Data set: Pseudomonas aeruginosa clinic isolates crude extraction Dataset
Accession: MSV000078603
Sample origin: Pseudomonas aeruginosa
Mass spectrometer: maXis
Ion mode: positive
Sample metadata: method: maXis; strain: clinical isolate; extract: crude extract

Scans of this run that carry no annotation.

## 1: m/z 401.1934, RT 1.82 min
303.1275, int 322
302.1259, int 1000
223.8834, int 157
216.1257, int 171
205.0788, int 313
204.2621, int 173
197.1251, int 229
187.0657, int 210
173.0879, int 167
170.0397, int 190
169.1316, int 247
159.0728, int 200
155.0780, int 747
127.0796, int 260

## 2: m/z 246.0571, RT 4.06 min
244.1617, int 631
230.9235, int 80
212.9106, int 75
199.1238, int 87
172.0707, int 426
161.0274, int 80
160.0663, int 181
159.0632, int 1000
157.1040, int 87
153.0567, int 75
145.9677, int 89
103.0566, int 105
99.8882, int 91
98.0595, int 80

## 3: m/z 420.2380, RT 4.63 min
339.2151, int 295
333.9796, int 314
320.9905, int 481
313.1980, int 253
307.0080, int 274
289.0028, int 1000
284.9870, int 189
274.9853, int 237
271.9666, int 210
215.0439, int 199
211.0810, int 295
188.0660, int 207
147.1072, int 266
120.0401, int 309

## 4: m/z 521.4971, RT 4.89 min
507.4858, int 203
498.4811, int 124
489.4787, int 168
451.9995, int 128
442.4727, int 309
423.4824, int 133
395.4750, int 159
386.4695, int 133
340.2307, int 128
333.9743, int 170
261.1615, int 224
260.1577, int 1000
259.1461, int 185
258.1436, int 147

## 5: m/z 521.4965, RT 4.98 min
507.5004, int 97
498.9789, int 135
498.4812, int 187
496.7801, int 63
480.4727, int 69
442.4786, int 127
439.8298, int 61
433.9636, int 60
408.0028, int 63
395.4671, int 84
368.4523, int 79
262.1570, int 73
261.1613, int 266
260.1576, int 1000

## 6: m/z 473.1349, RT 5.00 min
473.1335, int 1000
417.0721, int 192
409.1644, int 487
362.1087, int 165
319.2449, int 80
302.7428, int 88
288.9982, int 108
266.9720, int 118
259.0808, int 85
217.0334, int 107
205.0193, int 138
178.9167, int 82
165.0860, int 107
123.1176, int 81

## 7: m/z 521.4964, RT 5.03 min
507.9894, int 211
498.9812, int 127
498.4734, int 337
451.4806, int 188
442.4728, int 234
425.4863, int 130
424.4636, int 145
360.3762, int 132
301.0804, int 132
277.1111, int 153
263.9862, int 120
261.1608, int 370
260.1573, int 1000
162.0563, int 125

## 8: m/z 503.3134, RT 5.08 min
420.7919, int 94
397.8339, int 104
355.9832, int 107
347.9492, int 113
339.2099, int 204
322.8750, int 91
308.1552, int 148
302.8570, int 97
297.9033, int 129
261.1593, int 98
260.1560, int 905
245.1671, int 281
244.1636, int 1000
175.9836, int 95

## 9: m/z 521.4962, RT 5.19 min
507.9976, int 156
507.4826, int 353
498.4788, int 339
480.4690, int 244
451.9889, int 161
433.4901, int 99
424.4609, int 126
412.1438, int 126
395.4714, int 201
308.1291, int 130
305.8655, int 126
261.1588, int 295
261.0535, int 101
260.1567, int 1000

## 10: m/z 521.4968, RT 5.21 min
519.7061, int 91
507.4807, int 138
498.4877, int 162
489.4933, int 92
481.4939, int 90
480.4680, int 96
451.4902, int 159
442.4727, int 210
404.4829, int 109
395.4709, int 88
349.9742, int 98
261.1611, int 174
260.1581, int 1000
229.1490, int 92

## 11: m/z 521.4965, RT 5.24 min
507.4856, int 106
498.4818, int 253
481.1698, int 93
451.9890, int 177
451.4843, int 189
442.4760, int 176
410.1712, int 81
358.8787, int 80
269.9366, int 89
261.1588, int 353
260.1576, int 1000
255.8732, int 84
222.2317, int 96
217.1374, int 85

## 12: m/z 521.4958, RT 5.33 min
507.4846, int 129
498.4829, int 139
480.4798, int 148
453.4745, int 114
451.4758, int 147
446.8152, int 96
442.4737, int 101
424.4724, int 143
377.4647, int 135
313.1439, int 94
261.1588, int 475
260.3149, int 101
260.1579, int 1000
259.7472, int 97

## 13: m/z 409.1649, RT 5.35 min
409.1652, int 605
370.8751, int 453
368.8699, int 227
357.2198, int 225
352.8640, int 273
339.2119, int 1000
335.6855, int 150
334.8562, int 281
321.2011, int 589
316.8412, int 245
292.8922, int 194
232.9241, int 176
211.9632, int 132
53.9652, int 132

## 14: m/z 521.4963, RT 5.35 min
507.4866, int 97
498.4860, int 105
480.4683, int 89
451.9820, int 66
448.3006, int 60
442.4767, int 93
438.2585, int 49
424.4693, int 65
395.4696, int 67
386.4700, int 63
321.2025, int 49
262.1634, int 70
261.1617, int 201
260.1568, int 1000

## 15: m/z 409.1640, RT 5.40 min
409.1633, int 1000
370.8738, int 310
368.8731, int 164
357.2212, int 135
352.8597, int 203
344.8211, int 115
340.2144, int 160
339.2140, int 609
334.8524, int 127
332.8601, int 145
322.2050, int 145
321.1998, int 254
316.8375, int 120
260.1577, int 143

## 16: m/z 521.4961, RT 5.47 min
507.4844, int 175
498.9879, int 134
498.4792, int 120
489.4946, int 107
480.4746, int 152
459.9696, int 96
451.4771, int 153
442.4684, int 125
401.0061, int 88
395.4745, int 95
387.8443, int 94
261.1609, int 253
260.1581, int 1000
234.9390, int 88

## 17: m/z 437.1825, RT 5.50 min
437.1814, int 1000
403.1963, int 109
379.1737, int 102
375.0253, int 103
318.8470, int 105
314.8363, int 123
312.0396, int 108
304.9980, int 131
302.1754, int 114
284.8647, int 98
253.8949, int 112
228.2556, int 100
200.0089, int 98
119.0772, int 172

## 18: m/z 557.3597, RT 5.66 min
452.7462, int 44
289.1924, int 131
288.1880, int 629
287.1765, int 146
286.1732, int 625
273.1979, int 172
272.1924, int 581
271.1808, int 307
270.1767, int 1000

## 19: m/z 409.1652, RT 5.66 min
409.1626, int 1000
388.8816, int 375
370.8735, int 452
368.8766, int 229
360.8672, int 267
357.2256, int 391
352.8709, int 248
339.2060, int 881
332.8497, int 289
321.2018, int 485
316.8407, int 427
292.8977, int 311
256.8796, int 226
238.0007, int 209

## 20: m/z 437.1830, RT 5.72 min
437.1843, int 1000
434.8424, int 39
383.8396, int 36
378.8597, int 53
365.3586, int 36
355.1110, int 46
306.8577, int 38
303.1096, int 61
299.9012, int 39
272.1995, int 39
263.8698, int 40
166.8567, int 36
157.0566, int 40
156.9769, int 39

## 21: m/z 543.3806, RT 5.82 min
451.4766, int 52
395.4741, int 46
386.4689, int 54
288.1865, int 233
274.2031, int 45
273.1962, int 260
272.1933, int 1000
271.1831, int 93
270.1781, int 187

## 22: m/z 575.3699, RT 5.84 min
573.2981, int 53
466.7946, int 52
389.3421, int 57
374.1438, int 55
370.8768, int 52
353.8697, int 58
352.8826, int 54
339.2151, int 79
290.1928, int 218
289.1911, int 260
288.1884, int 1000
287.1891, int 52
286.1755, int 101
120.0690, int 53

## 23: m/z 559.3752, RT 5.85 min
480.4619, int 167
451.4770, int 284
424.4621, int 177
400.1939, int 179
346.9111, int 172
341.3910, int 164
327.2229, int 202
289.1971, int 341
288.1894, int 1000
273.1934, int 281
272.1929, int 826
270.8041, int 174
270.1774, int 416
137.1230, int 192

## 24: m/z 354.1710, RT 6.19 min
337.3209, int 331
337.1875, int 72
336.3163, int 1000
331.1081, int 89
322.9552, int 65
311.1767, int 86
299.0682, int 76
295.1870, int 75
263.1046, int 67
227.0862, int 91
222.9082, int 73
214.9068, int 72
209.0835, int 77
185.0054, int 82

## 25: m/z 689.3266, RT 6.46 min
689.3293, int 1000
687.3751, int 333
687.3682, int 491
537.2117, int 620
519.1934, int 385
409.1595, int 277
392.1533, int 229
391.1571, int 217
373.1395, int 370
331.1438, int 254
309.1619, int 625
263.0304, int 191
245.0294, int 224
185.0071, int 204

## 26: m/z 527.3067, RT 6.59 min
527.3038, int 1000
513.1114, int 52
474.8176, int 66
382.2582, int 96
381.2487, int 424
358.1806, int 89
357.1788, int 430
287.1670, int 61
260.9121, int 59
212.1254, int 57
211.1245, int 532
169.0417, int 89
167.1883, int 52
148.0029, int 57

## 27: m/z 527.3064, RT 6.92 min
527.3050, int 1000
509.3141, int 219
430.7871, int 123
381.2517, int 386
357.1778, int 353
315.1841, int 126
270.1766, int 172
253.9487, int 120
242.1489, int 134
211.1233, int 549
187.0519, int 207
184.1181, int 116
156.1307, int 112
78.9966, int 110

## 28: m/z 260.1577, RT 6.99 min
260.1579, int 787
236.9400, int 79
234.9360, int 59
218.9287, int 72
216.9237, int 64
198.9146, int 84
189.0692, int 136
188.0650, int 306
186.0497, int 239
176.0613, int 172
175.0578, int 1000
174.0479, int 58
147.0640, int 113
146.0558, int 115

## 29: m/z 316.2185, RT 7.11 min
316.2187, int 1000
314.2026, int 288
296.9050, int 81
202.0781, int 111
201.0745, int 115
189.0690, int 113
188.0657, int 205
187.0532, int 132
186.0498, int 268
176.0637, int 80
175.0587, int 477
174.0489, int 88
158.0553, int 84
146.0564, int 145

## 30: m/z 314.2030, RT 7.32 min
314.2025, int 1000
312.3524, int 115
188.0664, int 138
186.0506, int 361
181.0648, int 97
175.0593, int 785
174.0513, int 198
172.0427, int 130
160.0697, int 94
149.0695, int 80
146.0560, int 90
127.0752, int 88
70.0296, int 80
63.9538, int 75

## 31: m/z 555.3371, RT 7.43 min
555.3389, int 1000
537.3382, int 82
439.2238, int 66
413.2095, int 124
412.1978, int 95
411.1941, int 145
410.2827, int 114
409.2804, int 418
385.2100, int 143
357.1782, int 144
272.1919, int 63
239.1528, int 102
211.1238, int 223
169.0440, int 68

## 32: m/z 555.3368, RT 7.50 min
555.3345, int 1000
553.3383, int 36
460.9555, int 36
437.4552, int 43
410.2828, int 144
409.2806, int 415
385.2109, int 115
358.1812, int 82
357.1791, int 331
307.0598, int 45
260.1564, int 47
240.1597, int 52
239.1537, int 47
211.1230, int 209

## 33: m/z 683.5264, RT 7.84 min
567.0904, int 56
526.7993, int 49
502.8009, int 46
404.0109, int 59
369.2353, int 54
354.2596, int 273
353.2577, int 1000
350.7411, int 71
350.3947, int 47
350.2428, int 133
340.8289, int 62
308.8924, int 45
295.2725, int 56
145.9052, int 51

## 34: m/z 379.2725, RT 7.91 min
339.8675, int 471
339.2090, int 1000
337.1886, int 529
333.1611, int 500
321.1996, int 645
305.8377, int 486
301.1632, int 442
293.1708, int 457
256.8764, int 398
213.2267, int 681
211.0809, int 420
131.0863, int 486
131.0006, int 449
98.9758, int 435

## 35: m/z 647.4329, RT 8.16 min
553.7556, int 185
443.1732, int 156
337.2205, int 158
336.2104, int 244
335.2099, int 1000
314.2084, int 137
313.2037, int 142
313.0910, int 153
267.7580, int 164
235.2897, int 161
229.1490, int 145
220.9289, int 153
196.1403, int 137
191.0509, int 145

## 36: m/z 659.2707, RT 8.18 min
659.2719, int 1000
624.7575, int 77
601.7118, int 77
545.5205, int 75
521.2352, int 87
473.4966, int 81
471.8274, int 94
439.0709, int 75
433.1311, int 105
380.8370, int 75
362.8515, int 76
324.8310, int 95
167.0674, int 84
89.8655, int 89

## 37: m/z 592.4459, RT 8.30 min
590.3479, int 171
589.3516, int 101
530.3362, int 193
333.2370, int 121
332.2127, int 170
331.2069, int 688
315.2257, int 90
314.2015, int 186
313.2935, int 104
313.1962, int 1000
297.1938, int 94
296.1894, int 144
295.1870, int 835
262.1352, int 100

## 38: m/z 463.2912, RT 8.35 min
463.2923, int 1000
461.3058, int 193
445.7227, int 196
443.1530, int 240
358.2760, int 185
351.1711, int 557
333.1585, int 218
332.1273, int 182
331.2061, int 364
316.0332, int 212
313.1973, int 628
295.1895, int 380
196.1013, int 193
70.9765, int 190

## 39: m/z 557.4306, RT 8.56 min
538.6711, int 53
497.1747, int 82
457.7923, int 58
397.2469, int 91
380.7788, int 53
380.2702, int 82
379.7797, int 102
379.2828, int 195
378.7795, int 735
378.2791, int 1000
378.0822, int 60
270.1762, int 92
246.9014, int 58
245.1556, int 53

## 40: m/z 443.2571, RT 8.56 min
441.3407, int 105
361.2439, int 133
360.2362, int 298
359.2360, int 817
343.2361, int 105
342.2303, int 172
341.2271, int 1000
331.2180, int 94
324.2193, int 192
323.2146, int 696
223.7405, int 93
223.0448, int 96
145.0990, int 105
107.0082, int 99

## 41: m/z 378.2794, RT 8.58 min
378.2785, int 478
359.2371, int 494
341.2959, int 315
341.2266, int 1000
312.8805, int 251
277.0680, int 243
267.2570, int 502
254.1551, int 235
245.1523, int 542
223.0378, int 259
213.8497, int 231
130.1565, int 259
114.0206, int 235
112.0266, int 430

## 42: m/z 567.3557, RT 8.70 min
567.3561, int 152
494.8181, int 147
350.8827, int 135
348.1606, int 149
345.2201, int 166
329.1603, int 346
328.1559, int 483
327.1495, int 839
286.1769, int 163
279.1885, int 239
278.1778, int 182
277.1693, int 1000
227.9462, int 152
91.8963, int 159

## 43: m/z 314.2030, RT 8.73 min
314.2023, int 808
305.2049, int 238
214.9097, int 219
201.0700, int 223
186.0512, int 331
175.0587, int 1000
170.0978, int 258
154.0599, int 231
147.9956, int 242
144.1279, int 212
134.0543, int 212
133.0980, int 212
119.0859, int 250
109.0965, int 261

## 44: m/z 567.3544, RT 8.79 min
460.8061, int 68
452.2385, int 61
329.1680, int 68
328.1540, int 282
327.1510, int 472
322.6801, int 53
313.1739, int 70
290.0866, int 60
279.1821, int 77
278.1731, int 191
277.1707, int 1000
258.8247, int 52
226.9456, int 85
158.9611, int 49

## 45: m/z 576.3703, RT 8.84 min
576.3713, int 1000
574.3821, int 106
573.4019, int 92
533.2283, int 93
513.1204, int 90
508.9387, int 86
506.7692, int 101
438.8625, int 89
436.7441, int 89
416.7149, int 93
362.2287, int 104
291.1310, int 104
210.7920, int 87
133.0868, int 89

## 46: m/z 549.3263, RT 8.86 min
549.3253, int 1000
546.3542, int 176
490.3020, int 191
489.3141, int 540
437.2104, int 176
379.1981, int 189
377.1833, int 229
239.1221, int 169
225.0713, int 380
208.0741, int 156
207.0565, int 331
189.0492, int 193
179.0639, int 291
167.0682, int 213

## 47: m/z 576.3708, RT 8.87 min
576.3679, int 1000
574.4178, int 181
564.2898, int 165
520.9401, int 187
513.1158, int 203
490.9498, int 165
464.9999, int 165
432.8496, int 178
392.8463, int 305
390.8506, int 194
302.1789, int 168
278.8943, int 178
230.9198, int 162
209.1118, int 190

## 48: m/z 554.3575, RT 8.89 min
554.3578, int 866
552.4337, int 348
552.3481, int 898
551.4365, int 182
551.3377, int 1000
539.7335, int 188
493.2309, int 201
472.4800, int 195
439.2209, int 182
430.8408, int 204
313.2635, int 182
241.0603, int 182
226.2676, int 230
144.0706, int 192

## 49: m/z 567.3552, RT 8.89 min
564.3417, int 110
532.8378, int 108
532.3713, int 90
532.3336, int 183
330.1763, int 188
329.1689, int 213
327.1487, int 666
279.1826, int 271
278.1739, int 95
277.1696, int 1000
227.9462, int 100
226.9447, int 233
158.9546, int 164
120.0036, int 90

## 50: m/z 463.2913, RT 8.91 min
463.2943, int 1000
407.2401, int 162
389.1144, int 103
353.1853, int 206
352.1718, int 103
351.1723, int 187
277.1011, int 99
251.1513, int 107
238.1235, int 122
229.0948, int 88
141.0498, int 97
139.0349, int 90
111.0811, int 90
98.9719, int 99

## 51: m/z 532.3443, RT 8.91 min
532.3450, int 1000
507.4814, int 92
496.8244, int 88
476.2012, int 83
464.2903, int 91
463.3201, int 94
463.2841, int 154
443.4998, int 95
303.7160, int 86
260.9217, int 85
254.1358, int 77
221.9767, int 94
190.8997, int 77
166.0842, int 95

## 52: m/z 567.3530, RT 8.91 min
567.3544, int 75
532.3520, int 131
329.1689, int 181
328.1526, int 182
327.1528, int 712
321.1562, int 70
313.1741, int 160
288.1960, int 63
281.1819, int 72
279.1863, int 105
278.1741, int 257
277.1699, int 1000
227.9492, int 66
226.9443, int 277

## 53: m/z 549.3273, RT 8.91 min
549.3246, int 1000
546.3616, int 448
506.9662, int 324
490.3171, int 357
489.3060, int 462
434.2420, int 324
404.4708, int 310
377.1739, int 381
351.8931, int 314
239.1206, int 409
225.0675, int 576
186.0881, int 343
185.0729, int 562
99.9637, int 343

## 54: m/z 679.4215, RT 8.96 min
679.4214, int 1000
677.4097, int 292
675.6852, int 173
662.0585, int 184
599.1286, int 173
558.2910, int 164
497.7736, int 237
493.3281, int 181
383.3331, int 167
353.2908, int 170
305.0451, int 167
217.8942, int 178
184.0679, int 226
129.9864, int 170

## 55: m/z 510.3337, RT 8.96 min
510.3315, int 1000
508.3062, int 226
507.3130, int 211
443.2821, int 175
385.2125, int 126
341.2256, int 215
327.2661, int 145
326.8704, int 147
314.2359, int 126
264.8918, int 119
239.2323, int 130
220.9348, int 119
177.1200, int 119
149.0088, int 119

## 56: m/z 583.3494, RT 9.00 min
583.3502, int 1000
567.9670, int 40
453.8176, int 37
415.1665, int 37
345.1609, int 62
300.8699, int 41
296.1960, int 49
288.0305, int 41
287.1771, int 37
282.1433, int 61
272.1962, int 59
207.0631, int 37
195.8228, int 43
148.1868, int 38

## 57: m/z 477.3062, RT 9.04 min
477.3047, int 1000
443.3365, int 102
409.3538, int 131
366.1901, int 241
365.1837, int 721
326.3922, int 98
305.8898, int 100
283.1867, int 108
269.0028, int 121
253.0600, int 123
251.0599, int 120
153.0492, int 369
133.0865, int 100
79.0585, int 110

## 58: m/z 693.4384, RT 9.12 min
693.4391, int 1000
691.4453, int 169
631.4272, int 156
581.2119, int 180
578.7545, int 156
560.3777, int 146
549.4686, int 185
534.7911, int 174
521.3306, int 154
437.2098, int 146
406.1607, int 151
389.2047, int 161
301.1218, int 148
288.9104, int 216

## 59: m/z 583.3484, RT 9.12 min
583.3488, int 1000
581.3557, int 116
554.0973, int 89
443.2025, int 94
436.2205, int 95
417.0966, int 100
408.7986, int 95
407.3401, int 137
376.9035, int 100
310.8882, int 95
308.8945, int 90
293.1776, int 92
181.0488, int 108
156.0363, int 94

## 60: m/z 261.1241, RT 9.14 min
248.1287, int 87
245.1293, int 89
189.0712, int 186
188.0676, int 142
176.0634, int 260
175.0575, int 1000
171.9227, int 112
159.0772, int 107
148.0682, int 160
147.0662, int 165
146.0530, int 93
122.0605, int 90
114.0545, int 100
108.0808, int 86

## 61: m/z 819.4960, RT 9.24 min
432.2332, int 45
431.2264, int 81
430.2315, int 224
429.2294, int 1000
413.2547, int 182
362.9214, int 47
226.9454, int 70

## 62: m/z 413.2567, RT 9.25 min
413.2521, int 418
329.8402, int 105
302.8851, int 103
302.1388, int 158
301.1337, int 1000
300.8799, int 110
300.0080, int 103
230.9954, int 105
229.2634, int 107
189.0108, int 375
182.9916, int 98
170.9990, int 179
137.8250, int 116
128.9114, int 112

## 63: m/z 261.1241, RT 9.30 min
250.1027, int 94
248.1281, int 90
235.9492, int 91
202.0846, int 106
176.0601, int 236
175.0570, int 1000
174.0522, int 148
165.8766, int 97
162.0497, int 110
158.9518, int 94
148.0561, int 85
147.0619, int 202
133.0521, int 87
109.9791, int 90

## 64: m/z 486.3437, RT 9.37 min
486.3429, int 1000
452.3315, int 38
415.0680, int 46
375.2227, int 281
374.2204, int 627
363.7635, int 36
356.1595, int 39
338.2486, int 43
321.1220, int 45
314.3311, int 36
296.0728, int 39
262.0967, int 134
244.0896, int 119
86.9333, int 37

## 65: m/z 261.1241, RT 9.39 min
261.1232, int 216
234.1165, int 105
189.0702, int 146
188.0796, int 122
188.0605, int 112
176.0621, int 180
175.0575, int 1000
174.0488, int 138
159.0822, int 124
157.0467, int 100
147.0620, int 277
146.0573, int 204
118.0528, int 104
52.9342, int 109

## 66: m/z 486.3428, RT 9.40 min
486.3466, int 1000
484.3665, int 123
468.2611, int 121
417.2307, int 116
382.8348, int 126
374.2231, int 846
371.3673, int 134
364.1619, int 118
342.1043, int 123
283.1298, int 121
262.0957, int 234
259.7856, int 134
222.8993, int 118
216.9191, int 113

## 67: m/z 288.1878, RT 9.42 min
288.1873, int 1000
286.1736, int 153
203.0812, int 57
200.0700, int 65
189.0706, int 136
188.0648, int 142
187.0529, int 62
186.0492, int 356
178.0823, int 54
176.0643, int 49
175.0566, int 572
174.0527, int 57
147.0594, int 90
146.0555, int 61

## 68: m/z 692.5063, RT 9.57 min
553.4924, int 119
552.4920, int 469
551.4883, int 1000
313.2658, int 69
282.2692, int 88
239.2307, int 183
109.0944, int 61
97.0977, int 55

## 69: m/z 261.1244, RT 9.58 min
261.1251, int 120
246.8608, int 122
237.2587, int 137
232.1061, int 141
190.1365, int 112
190.0797, int 112
188.0666, int 295
177.0671, int 118
176.0625, int 340
175.0571, int 1000
158.0564, int 112
147.0644, int 164
146.0550, int 180
133.9161, int 112

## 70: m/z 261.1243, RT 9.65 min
189.0730, int 113
188.0642, int 288
185.0774, int 94
177.0697, int 155
176.0617, int 323
175.0591, int 1000
172.0766, int 102
159.0948, int 94
147.0628, int 132
146.0591, int 227
133.0483, int 108
119.0663, int 102
104.0537, int 97
102.1190, int 105

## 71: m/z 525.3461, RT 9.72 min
525.3438, int 305
315.1698, int 114
314.1737, int 189
313.1725, int 1000
287.1417, int 70
286.1416, int 179
285.1422, int 895
284.1343, int 48
263.1907, int 130
256.9689, int 47
235.1578, int 116

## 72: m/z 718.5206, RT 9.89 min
716.4865, int 60
716.4125, int 42
715.4897, int 71
579.5112, int 84
578.5060, int 447
577.5046, int 1000
308.2816, int 42
239.2285, int 48
165.0073, int 40
164.0026, int 132

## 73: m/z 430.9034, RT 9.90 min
429.3173, int 215
429.2890, int 88
330.2594, int 102
300.8906, int 85
281.2987, int 106
226.9451, int 464
226.0552, int 90
167.0571, int 102
158.9592, int 1000
121.0956, int 106
116.0086, int 90
106.0106, int 132
102.1291, int 113
81.9063, int 90

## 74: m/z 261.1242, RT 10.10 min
261.1236, int 252
248.1222, int 92
240.0456, int 92
189.1312, int 110
189.0726, int 170
188.0641, int 228
187.0553, int 89
176.0592, int 527
175.0581, int 1000
163.1494, int 88
147.0640, int 237
146.0558, int 194
125.1297, int 102
73.0560, int 105

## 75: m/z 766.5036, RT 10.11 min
763.4811, int 337
618.3957, int 667
511.3889, int 634
496.3922, int 610
495.3925, int 1000
483.3882, int 281
466.3894, int 471
430.9059, int 241
423.3322, int 476
362.9155, int 400
354.2645, int 248
339.2435, int 282
313.2664, int 430
226.9459, int 612

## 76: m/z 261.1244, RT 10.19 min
261.1238, int 263
259.1224, int 87
189.0726, int 150
188.0666, int 164
177.0645, int 130
175.0578, int 1000
147.0600, int 234
146.0325, int 84
143.1005, int 87
134.0612, int 111
132.0399, int 87
118.0614, int 91
106.8786, int 99
59.0765, int 88

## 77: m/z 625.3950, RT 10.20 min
625.3954, int 97
387.1913, int 52
386.1943, int 46
385.1920, int 292
337.2112, int 58
336.2142, int 204
335.2111, int 1000
315.1717, int 41
313.1718, int 86
226.9470, int 95

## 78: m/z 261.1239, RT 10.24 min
261.1257, int 174
259.1314, int 86
248.1259, int 137
247.1187, int 145
191.1471, int 80
188.0623, int 168
176.0641, int 340
175.0575, int 1000
163.0555, int 98
159.0647, int 123
147.0649, int 125
124.9007, int 80
102.0447, int 86
48.0165, int 82

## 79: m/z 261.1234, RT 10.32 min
203.1095, int 105
190.0731, int 113
188.0647, int 402
187.0553, int 96
175.0582, int 1000
166.1227, int 100
161.1586, int 102
149.1740, int 90
147.0629, int 124
146.0589, int 111
118.0592, int 102
117.0521, int 122
106.0659, int 113
52.9689, int 100

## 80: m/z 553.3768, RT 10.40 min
553.3747, int 195
315.1715, int 64
314.1753, int 161
313.1727, int 1000
263.1910, int 79

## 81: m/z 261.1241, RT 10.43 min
261.1227, int 263
259.1224, int 127
258.0317, int 129
188.0643, int 429
177.0618, int 107
176.0650, int 363
175.0583, int 1000
175.0060, int 111
171.0657, int 111
157.2012, int 111
147.0654, int 238
136.9158, int 122
98.0578, int 109
66.0190, int 113

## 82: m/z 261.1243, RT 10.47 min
248.1258, int 91
247.1296, int 97
245.1169, int 99
234.1044, int 82
219.0997, int 92
202.0733, int 86
176.0656, int 168
175.0574, int 1000
150.0888, int 92
146.0570, int 186
130.0612, int 83
95.0713, int 88
54.0587, int 82
50.9375, int 91

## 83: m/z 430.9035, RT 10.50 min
429.3092, int 230
389.3028, int 100
327.2121, int 79
313.2987, int 76
304.1911, int 76
227.9509, int 90
226.9451, int 528
216.0601, int 76
174.0732, int 84
158.9589, int 1000
138.8520, int 127
126.1441, int 95
90.9726, int 184
86.8665, int 109

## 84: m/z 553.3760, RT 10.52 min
553.3748, int 142
551.3495, int 56
315.1685, int 71
314.1753, int 167
313.1719, int 1000
263.1920, int 102
226.9472, int 42

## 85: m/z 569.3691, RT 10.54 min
569.3715, int 1000
401.1856, int 62
329.1816, int 43
327.1865, int 110
314.1718, int 73
313.2099, int 39
313.1758, int 58
298.8927, int 38
287.1670, int 41
226.9452, int 637
158.9605, int 437
146.9883, int 37
143.8605, int 38
74.0522, int 38

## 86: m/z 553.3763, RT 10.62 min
553.3746, int 411
551.3335, int 189
550.6053, int 76
528.6132, int 59
315.1708, int 111
314.1737, int 320
313.1739, int 1000
312.1591, int 69
264.2059, int 59
263.1906, int 272
244.8211, int 78
226.9412, int 56
216.9167, int 92
197.7648, int 59

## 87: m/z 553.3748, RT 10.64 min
553.3721, int 260
551.3416, int 139
550.6042, int 48
550.3380, int 48
467.1211, int 47
315.1702, int 92
314.1747, int 267
313.1729, int 1000
276.9366, int 47
263.1888, int 98
226.9409, int 71
217.0788, int 49
142.8722, int 52
130.9861, int 48

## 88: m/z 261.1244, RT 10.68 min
261.1241, int 448
248.1284, int 309
242.9481, int 185
188.0640, int 405
176.0644, int 199
175.0602, int 1000
173.0695, int 159
163.0504, int 165
162.0506, int 309
148.0755, int 179
147.0653, int 390
104.0456, int 171
99.0748, int 159
63.9204, int 171

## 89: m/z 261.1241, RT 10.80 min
261.1238, int 431
248.1238, int 248
247.1196, int 167
243.1465, int 157
213.0128, int 165
188.0693, int 149
176.0589, int 271
175.0577, int 1000
174.0548, int 146
158.0581, int 154
146.0555, int 206
116.0450, int 159
104.0476, int 178
99.0015, int 201

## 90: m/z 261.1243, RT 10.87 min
247.1264, int 398
245.1111, int 216
210.0447, int 191
204.1682, int 242
189.0721, int 194
188.0629, int 481
176.0613, int 392
175.0579, int 1000
170.0578, int 197
166.9338, int 178
147.0632, int 188
140.1394, int 223
133.1002, int 213
123.0227, int 178

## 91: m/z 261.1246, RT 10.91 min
248.1170, int 142
247.1309, int 126
244.1400, int 134
233.1138, int 118
200.8819, int 116
188.0648, int 266
176.0633, int 284
175.0572, int 1000
162.0568, int 144
147.0625, int 195
144.0768, int 124
136.0908, int 116
130.0612, int 150
106.8560, int 122
